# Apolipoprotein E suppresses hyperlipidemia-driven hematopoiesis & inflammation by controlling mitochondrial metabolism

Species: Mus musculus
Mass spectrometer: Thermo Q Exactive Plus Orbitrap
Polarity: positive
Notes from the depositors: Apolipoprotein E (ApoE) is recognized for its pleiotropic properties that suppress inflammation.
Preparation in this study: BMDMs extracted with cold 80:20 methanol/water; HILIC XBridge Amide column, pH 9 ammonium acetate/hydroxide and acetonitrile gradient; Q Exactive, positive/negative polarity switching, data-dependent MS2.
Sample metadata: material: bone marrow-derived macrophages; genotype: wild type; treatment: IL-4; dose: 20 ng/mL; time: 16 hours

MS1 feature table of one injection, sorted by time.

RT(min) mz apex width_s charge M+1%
10.65 268.987 4.3e6 173 - -
10.65 186.988 3.8e6 41 - -
10.65 314.020 2.3e6 13 - -
10.68 150.014 3.0e6 16 - -
10.73 543.982 1.7e6 28 - -
10.76 105.042 1.1e8 13 - -
10.84 260.027 2.8e6 15 - -
10.84 238.045 2.2e6 15 - -
10.84 679.514 2.2e6 55 - -
10.84 342.030 2.2e6 16 - -
10.84 424.033 1.8e6 15 1 13
10.87 884.521 1.8e6 28 - -
10.89 843.519 2.3e6 26 - -
10.89 638.513 2.2e6 34 - -
10.92 761.516 2.8e6 49 - -
10.92 104.989 2.1e6 13 - -
10.95 268.998 4.6e8 176 1 7
10.95 186.995 4.2e8 178 - -
10.95 351.001 2.3e8 174 1 9
10.95 64.016 2.2e8 16 - -
10.95 433.004 1.6e8 173 1 11
10.95 515.008 1.1e8 171 - -
10.95 146.019 7.7e7 42 - -
10.95 597.010 7.7e7 171 1 15
10.95 105.996 6.4e6 16 - -
10.95 66.334 2.9e6 44 - -
10.95 720.516 2.7e6 28 1 12
10.95 666.986 1.9e6 55 1 31
10.95 75.445 1.9e6 57 - -
10.95 763.020 1.7e6 55 - -
10.95 748.989 1.7e6 31 1 32
10.97 269.014 2.4e6 41 - -
11.03 64.016 2.3e8 10 - -
11.03 82.026 1.9e6 176 - -
11.06 378.012 1.4e7 13 1 9
11.06 542.019 8.9e6 13 1 13
11.06 624.021 6.9e6 13 1 18
11.06 706.024 6.1e6 13 1 19
11.06 651.517 3.1e6 13 - -
11.06 774.520 2.1e6 15 1 21
11.06 733.519 2.0e6 15 2 46
11.08 105.042 1.2e8 7 - -
11.08 192.024 2.2e7 13 1 5
11.08 214.006 2.0e7 13 1 6
11.08 296.009 1.9e7 13 1 8
11.08 460.015 1.1e7 13 1 12
11.08 148.060 6.6e6 13 1 4
11.08 788.026 4.5e6 13 1 24
11.08 870.029 2.8e6 13 1 24
11.11 815.523 1.8e6 15 2 54
11.14 64.016 2.1e8 8 - -
11.19 64.016 2.2e8 7 - -
11.19 292.960 2.7e6 72 - -
11.19 625.984 2.2e6 23 - -
11.19 104.988 2.1e6 8 - -
11.19 350.979 1.8e6 174 - -
11.22 105.042 1.2e8 24 - -
11.22 146.019 7.5e7 20 - -
11.22 638.011 6.2e6 20 - -
11.22 884.019 3.3e6 18 1 22
11.22 707.987 1.7e6 52 - -
11.25 64.016 2.2e8 7 - -
11.27 104.989 2.4e6 7 - -
11.30 104.992 2.6e8 31 1 2
11.30 106.046 5.1e6 24 - -
11.30 584.983 2.3e6 57 - -
11.30 556.009 1.7e6 16 - -
11.33 64.016 2.2e8 11 - -
11.36 64.018 2.1e6 20 - -
11.36 644.509 2.0e6 13 2 39
11.38 610.005 3.6e6 15 1 15
11.38 774.010 2.6e6 13 - -
11.38 104.989 1.8e6 13 - -
11.38 856.013 1.8e6 15 1 21
11.41 528.003 4.6e6 15 1 15
11.41 186.988 3.1e6 10 - -
11.41 692.008 3.0e6 13 - -
11.44 64.016 1.5e8 20 - -
11.44 363.997 7.6e6 15 1 10
11.44 446.000 5.8e6 15 1 13
11.46 178.009 2.1e7 13 1 3
11.46 281.994 1.2e7 16 1 6
11.46 199.991 9.3e6 15 1 4
11.46 260.012 6.4e6 15 1 6
11.52 134.045 4.2e6 10 - -
11.52 332.095 1.9e6 11 1 10
11.55 64.016 1.2e8 10 - -
11.55 226.988 2.7e6 75 - -
11.55 310.113 2.5e6 10 1 14
11.57 128.954 4.1e6 56 - -
11.60 83.060 9.2e6 16 - -
11.60 202.969 7.3e6 43 1 4
11.66 249.108 4.1e6 12 1 9
11.68 83.060 9.7e6 17 - -
11.71 104.992 7.8e7 25 - -
11.71 79.990 3.5e6 59 - -
11.71 81.045 2.9e6 74 - -
11.74 120.966 4.1e6 64 - -
11.77 219.098 2.7e6 10 1 10
11.82 90.055 6.1e6 31 - -
11.82 118.086 2.3e6 26 - -
11.85 157.170 1.2e7 27 1 8
11.88 83.061 8.6e6 10 - -
11.90 309.129 4.5e6 15 1 12
11.90 331.111 2.4e6 15 1 13
11.90 216.985 2.0e6 13 1 4
11.93 114.066 2.5e6 41 - -
11.93 205.082 2.0e6 12 1 7
11.96 132.102 5.1e6 40 1 7
12.02 191.066 1.7e6 10 1 5
12.04 64.016 2.8e7 20 - -
12.04 146.165 2.3e6 22 - -
12.10 123.055 6.2e6 5 - -
12.13 132.102 4.8e6 20 - -
12.16 83.060 9.2e6 22 - -
12.16 90.055 5.2e6 17 - -
12.16 686.097 3.0e6 12 1 25
12.18 664.116 1.1e7 12 1 24
12.21 123.055 1.5e7 17 1 7
12.21 325.043 2.5e6 13 1 9
12.24 608.089 3.5e6 10 1 20
12.24 630.070 2.5e6 10 1 19
12.24 625.115 2.4e6 10 1 17
12.27 64.016 2.1e7 7 - -
12.30 146.165 2.7e6 15 1 7
12.38 64.016 2.0e7 17 - -
12.38 90.055 4.4e6 14 - -
12.47 164.921 3.1e6 9 - -
12.50 105.042 1.3e7 12 - -
12.50 309.129 6.0e6 17 1 15
12.50 147.076 3.8e6 22 1 4
12.50 615.154 2.5e6 12 1 23
12.53 142.939 7.2e6 12 - -
12.53 183.965 5.1e6 12 1 2
12.53 262.888 3.0e6 10 - -
12.53 158.913 1.9e6 12 - -
12.55 257.933 3.1e6 10 - -
12.58 252.977 3.4e6 9 - -
12.58 137.983 3.3e6 9 - -
12.58 133.028 3.1e6 10 - -
12.58 118.086 2.4e6 138 - -
12.58 248.022 1.9e6 9 - -
12.61 132.077 1.9e7 7 - -
12.64 353.974 2.6e6 10 - -
12.67 83.060 1.0e7 34 - -
12.67 170.058 1.0e7 10 1 3
12.67 129.102 6.9e6 7 - -
12.67 123.055 6.4e6 13 - -
12.67 290.020 4.7e6 8 - -
12.69 212.043 3.8e8 12 1 5
12.69 132.077 4.7e7 12 1 4
12.69 423.079 3.6e7 8 1 8
12.69 156.042 1.3e7 7 1 5
12.69 213.040 3.9e6 12 - -
12.72 234.025 4.2e7 13 1 4
12.72 216.014 9.2e6 13 1 4
12.72 445.061 8.0e6 10 1 8
12.72 634.114 5.7e6 8 1 15
12.72 212.039 5.6e6 12 - -
12.72 249.999 4.9e6 13 1 4
12.72 212.035 2.9e6 10 1 3
12.72 367.077 2.4e6 10 1 8
12.72 212.054 2.1e6 12 - -
12.72 656.096 1.9e6 8 1 16
12.75 156.042 1.6e7 12 1 4
12.78 105.042 1.1e7 12 - -
12.78 104.992 8.5e6 8 - -
12.80 237.996 3.0e6 15 1 4
12.80 256.007 1.8e6 15 1 5
12.83 129.102 2.7e7 12 1 6
12.83 114.066 2.3e7 27 1 5
12.83 178.024 2.8e6 13 - -
12.86 64.016 1.6e7 29 - -
12.86 90.055 4.4e6 12 - -
12.86 257.197 3.1e6 8 1 12
12.86 584.088 2.1e6 12 1 16
12.89 104.992 1.4e7 7 1 2
12.89 105.042 1.3e7 7 - -
12.92 146.019 4.4e6 23 1 4
12.94 186.995 8.2e6 22 1 4
12.94 268.998 2.0e6 18 1 6
12.97 132.102 5.1e6 42 - -
13.03 120.966 2.3e6 98 - -
13.06 164.008 1.4e7 8 - -
13.08 185.990 5.2e6 24 - -
13.11 142.026 8.3e7 18 1 0
13.11 283.045 7.8e6 15 1 4
13.11 205.035 3.8e6 22 1 5
13.11 305.027 3.4e6 15 1 4
13.11 143.030 1.8e6 18 - -
13.20 83.060 9.0e6 27 - -
13.22 428.036 5.2e6 15 1 11
13.22 146.019 3.0e6 62 - -
13.28 203.150 1.4e7 30 1 8
13.31 105.042 1.0e7 12 - -
13.31 146.165 2.5e6 41 - -
13.42 198.027 2.4e6 10 1 3
13.54 304.079 1.9e6 13 1 8
13.56 90.055 3.6e6 7 - -
13.56 165.051 1.9e6 71 1 4
